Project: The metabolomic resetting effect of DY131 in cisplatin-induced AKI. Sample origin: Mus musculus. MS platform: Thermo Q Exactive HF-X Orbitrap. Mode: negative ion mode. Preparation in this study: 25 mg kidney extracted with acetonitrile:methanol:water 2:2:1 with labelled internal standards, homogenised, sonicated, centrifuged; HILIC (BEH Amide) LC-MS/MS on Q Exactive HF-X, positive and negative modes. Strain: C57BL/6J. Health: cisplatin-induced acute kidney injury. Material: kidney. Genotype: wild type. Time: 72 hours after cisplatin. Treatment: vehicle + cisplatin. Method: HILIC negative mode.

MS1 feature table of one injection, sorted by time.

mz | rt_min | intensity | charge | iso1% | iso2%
227.201 | 8.34 | 1.1e4 | - | - | -
217.943 | 8.36 | 1.1e5 | - | - | -
460.049 | 8.36 | 8.2e4 | - | - | -
394.977 | 8.36 | 8.0e4 | - | - | -
376.030 | 8.37 | 1.8e5 | - | - | -
322.045 | 8.37 | 1.5e4 | - | - | -
104.034 | 8.37 | 1.4e4 | - | - | -
406.542 | 8.39 | 7.0e4 | - | - | -
269.211 | 8.39 | 1.4e4 | - | - | -
370.967 | 8.40 | 7.3e4 | - | - | -
320.062 | 8.40 | 6.8e4 | - | - | -
387.116 | 8.40 | 3.5e4 | - | - | -
246.950 | 8.40 | 1.2e4 | - | - | -
164.071 | 8.42 | 1.9e4 | - | - | -
163.024 | 8.42 | 1.1e4 | - | - | -
264.952 | 8.43 | 3.9e4 | - | - | -
302.146 | 8.43 | 3.8e4 | - | - | -
252.942 | 8.45 | 8.3e4 | - | - | -
398.012 | 8.45 | 6.4e4 | - | - | -
505.988 | 8.45 | 4.5e4 | - | - | -
273.496 | 8.45 | 4.4e4 | - | - | -
576.026 | 8.45 | 3.5e4 | - | - | -
259.022 | 8.47 | 1.5e5 | - | - | -
547.999 | 8.47 | 8.4e4 | - | - | -
408.957 | 8.47 | 3.8e4 | - | - | -
226.995 | 8.47 | 3.1e4 | - | - | -
312.918 | 8.48 | 5.1e4 | - | - | -
258.985 | 8.51 | 1.6e5 | - | - | -
353.002 | 8.51 | 1.5e5 | - | - | -
274.140 | 8.51 | 2.8e4 | - | - | -
268.971 | 8.51 | 2.7e4 | - | - | -
377.014 | 8.53 | 7.3e4 | - | - | -
241.058 | 8.54 | 3.5e4 | - | - | -
250.145 | 8.54 | 2.1e4 | - | - | -
476.043 | 8.56 | 1.5e5 | - | - | -
230.529 | 8.56 | 5.7e4 | - | - | -
462.065 | 8.56 | 5.5e4 | - | - | -
225.149 | 8.56 | 1.7e4 | - | - | -
405.068 | 8.56 | 1.3e4 | - | - | -
410.973 | 8.57 | 3.9e4 | - | - | -
123.055 | 8.57 | 1.9e4 | - | - | -
108.044 | 8.57 | 1.4e4 | - | - | -
248.973 | 8.57 | 1.2e4 | - | - | -
563.994 | 8.59 | 7.1e4 | - | - | -
455.996 | 8.59 | 3.6e4 | - | - | -
239.077 | 8.59 | 2.5e4 | - | - | -
186.113 | 8.59 | 1.4e4 | - | - | -
211.082 | 8.59 | 1.2e4 | - | - | -
245.086 | 8.59 | 1.1e4 | - | - | -
414.008 | 8.61 | 1.5e5 | - | - | -
392.071 | 8.61 | 7.4e4 | - | - | -
400.028 | 8.61 | 5.1e4 | - | - | -
153.029 | 8.61 | 1.7e4 | - | - | -
325.992 | 8.62 | 5.9e4 | - | - | -
134.893 | 8.62 | 2.6e4 | - | - | -
182.996 | 8.62 | 1.8e4 | - | - | -
361.090 | 8.62 | 1.5e4 | - | - | -
280.236 | 8.62 | 1.2e4 | - | - | -
209.030 | 8.65 | 3.8e4 | - | - | -
311.856 | 8.65 | 1.4e4 | - | - | -
314.905 | 8.67 | 3.5e4 | - | - | -
146.023 | 8.67 | 2.8e4 | - | - | -
164.034 | 8.67 | 1.8e4 | - | - | -
356.861 | 8.69 | 1.9e4 | - | - | -
264.942 | 8.69 | 1.3e4 | - | - | -
348.915 | 8.69 | 1.0e4 | - | - | -
432.968 | 8.70 | 1.8e4 | - | - | -
429.018 | 8.72 | 6.0e4 | - | - | -
334.879 | 8.72 | 3.3e4 | - | - | -
209.975 | 8.72 | 1.4e4 | - | - | -
196.894 | 8.73 | 1.9e5 | - | - | -
254.913 | 8.73 | 1.4e5 | - | - | -
186.964 | 8.73 | 1.0e5 | - | - | -
192.022 | 8.73 | 1.8e4 | - | - | -
314.879 | 8.75 | 5.3e4 | - | - | -
210.972 | 8.77 | 5.2e4 | - | - | -
330.996 | 8.77 | 5.0e4 | 1 | 18 | -
198.953 | 8.77 | 1.9e4 | - | - | -
236.902 | 8.78 | 6.3e4 | - | - | -
312.855 | 8.78 | 2.7e4 | - | - | -
269.943 | 8.78 | 1.5e4 | - | - | -
125.023 | 8.80 | 2.4e4 | - | - | -
186.112 | 8.80 | 1.1e4 | - | - | -
430.002 | 8.81 | 1.7e5 | - | - | -
131.081 | 8.81 | 9.8e4 | - | - | -
336.887 | 8.81 | 2.6e4 | - | - | -
86.024 | 8.81 | 1.6e4 | - | - | -
176.034 | 8.83 | 3.5e4 | - | - | -
104.034 | 8.83 | 1.4e4 | - | - | -
269.212 | 8.85 | 1.3e4 | - | - | -
76.969 | 8.85 | 8.2e3 | - | - | -
270.939 | 8.86 | 4.5e4 | - | - | -
289.949 | 8.86 | 3.2e4 | - | - | -
134.893 | 8.86 | 2.2e4 | - | - | -
197.894 | 8.86 | 1.6e4 | - | - | -
374.846 | 8.88 | 1.3e4 | - | - | -
228.920 | 8.89 | 1.3e5 | - | - | -
366.926 | 8.89 | 4.5e4 | - | - | -
348.902 | 8.89 | 1.7e4 | - | - | -
352.849 | 8.91 | 1.7e4 | - | - | -
330.000 | 8.91 | 1.6e4 | - | - | -
146.045 | 8.92 | 3.7e4 | - | - | -
182.996 | 8.92 | 1.8e4 | - | - | -
296.869 | 8.94 | 1.3e4 | - | - | -
185.081 | 8.96 | 3.0e4 | - | - | -
123.055 | 8.96 | 2.3e4 | - | - | -
169.061 | 8.96 | 1.2e4 | - | - | -
253.217 | 8.96 | 1.1e4 | - | - | -
187.097 | 8.97 | 5.0e4 | - | - | -
202.025 | 8.97 | 2.0e4 | - | - | -
308.855 | 8.97 | 1.6e4 | - | - | -
153.029 | 8.97 | 1.5e4 | - | - | -
298.156 | 8.97 | 1.4e4 | - | - | -
276.895 | 8.99 | 2.4e4 | - | - | -
159.964 | 8.99 | 1.5e4 | - | - | -
125.034 | 9.04 | 2.5e4 | - | - | -
126.903 | 9.04 | 1.2e4 | - | - | -
75.007 | 9.05 | 1.2e5 | - | - | -
287.953 | 9.05 | 6.4e4 | - | - | -
104.034 | 9.05 | 1.7e4 | - | - | -
169.086 | 9.05 | 1.3e4 | - | - | -
85.003 | 9.07 | 4.6e4 | - | - | -
311.856 | 9.07 | 1.4e4 | - | - | -
108.044 | 9.07 | 1.4e4 | - | - | -
352.849 | 9.07 | 1.4e4 | - | - | -
288.949 | 9.08 | 2.5e5 | - | - | -
95.951 | 9.08 | 6.5e4 | - | - | -
309.856 | 9.08 | 2.5e4 | - | - | -
290.946 | 9.08 | 2.1e4 | - | - | -
346.056 | 9.08 | 9.8e3 | - | - | -
217.002 | 9.10 | 2.7e5 | - | - | -
143.070 | 9.10 | 5.9e4 | - | - | -
98.955 | 9.10 | 5.1e4 | - | - | -
365.930 | 9.11 | 1.5e4 | - | - | -
304.187 | 9.13 | 2.1e4 | - | - | -
112.998 | 9.15 | 8.9e4 | - | - | -
230.150 | 9.15 | 3.1e4 | - | - | -
203.022 | 9.15 | 2.3e4 | - | - | -
190.017 | 9.16 | 2.9e4 | - | - | -
128.900 | 9.16 | 2.3e4 | - | - | -
171.909 | 9.16 | 1.4e4 | - | - | -
274.872 | 9.18 | 4.7e4 | - | - | -
240.870 | 9.18 | 1.9e4 | - | - | -
310.855 | 9.19 | 2.9e4 | - | - | -
199.133 | 9.19 | 1.9e4 | - | - | -
168.980 | 9.19 | 1.4e4 | - | - | -
270.925 | 9.21 | 3.1e4 | - | - | -
168.102 | 9.21 | 2.8e4 | - | - | -
158.910 | 9.24 | 2.4e4 | - | - | -
311.856 | 9.24 | 1.8e4 | - | - | -
238.870 | 9.27 | 1.1e4 | - | - | -
330.901 | 9.29 | 4.6e4 | - | - | -
134.893 | 9.29 | 2.3e4 | - | - | -
296.869 | 9.29 | 1.2e4 | - | - | -
112.050 | 9.30 | 8.3e4 | - | - | -
390.868 | 9.32 | 1.3e4 | - | - | -
306.171 | 9.32 | 1.1e4 | - | - | -
234.913 | 9.34 | 1.5e5 | - | - | -
306.857 | 9.34 | 2.4e4 | - | - | -
294.880 | 9.34 | 1.7e4 | - | - | -
225.149 | 9.34 | 1.6e4 | - | - | -
308.855 | 9.34 | 1.4e4 | - | - | -
249.152 | 9.34 | 1.2e4 | - | - | -
298.156 | 9.35 | 1.5e4 | - | - | -
246.950 | 9.37 | 3.7e4 | - | - | -
218.006 | 9.38 | 2.2e4 | - | - | -
114.018 | 9.40 | 5.9e4 | - | - | -
99.007 | 9.40 | 4.6e4 | - | - | -
104.034 | 9.42 | 1.3e4 | - | - | -
238.869 | 9.42 | 1.0e4 | - | - | -
244.960 | 9.43 | 1.5e4 | - | - | -
153.029 | 9.45 | 2.1e4 | - | - | -
145.049 | 9.46 | 3.9e4 | - | - | -
192.022 | 9.48 | 7.7e4 | - | - | -
149.008 | 9.48 | 2.0e4 | - | - | -
232.979 | 9.50 | 3.6e4 | - | - | -
305.000 | 9.50 | 2.3e4 | - | - | -
283.129 | 9.50 | 1.7e4 | - | - | -
239.077 | 9.53 | 2.2e4 | - | - | -
183.004 | 9.53 | 1.2e4 | - | - | -
112.039 | 9.55 | 8.6e4 | - | - | -
108.044 | 9.56 | 1.2e4 | - | - | -
99.007 | 9.58 | 5.1e4 | - | - | -
294.880 | 9.58 | 1.5e4 | - | - | -
274.989 | 9.59 | 3.1e4 | - | - | -
173.081 | 9.59 | 3.0e4 | - | - | -
177.039 | 9.61 | 2.9e4 | - | - | -
202.026 | 9.61 | 2.1e4 | - | - | -
249.153 | 9.61 | 1.9e4 | - | - | -
313.003 | 9.61 | 1.6e4 | - | - | -
236.952 | 9.63 | 4.6e4 | - | - | -
175.945 | 9.63 | 2.8e4 | - | - | -
209.045 | 9.63 | 1.7e4 | - | - | -
308.187 | 9.63 | 1.4e4 | - | - | -
298.931 | 9.63 | 1.0e4 | - | - | -
312.890 | 9.66 | 7.0e4 | - | - | -
193.023 | 9.66 | 2.2e4 | - | - | -
225.168 | 9.66 | 1.5e4 | - | - | -
103.039 | 9.67 | 1.9e5 | - | - | -
115.039 | 9.67 | 1.4e5 | - | - | -
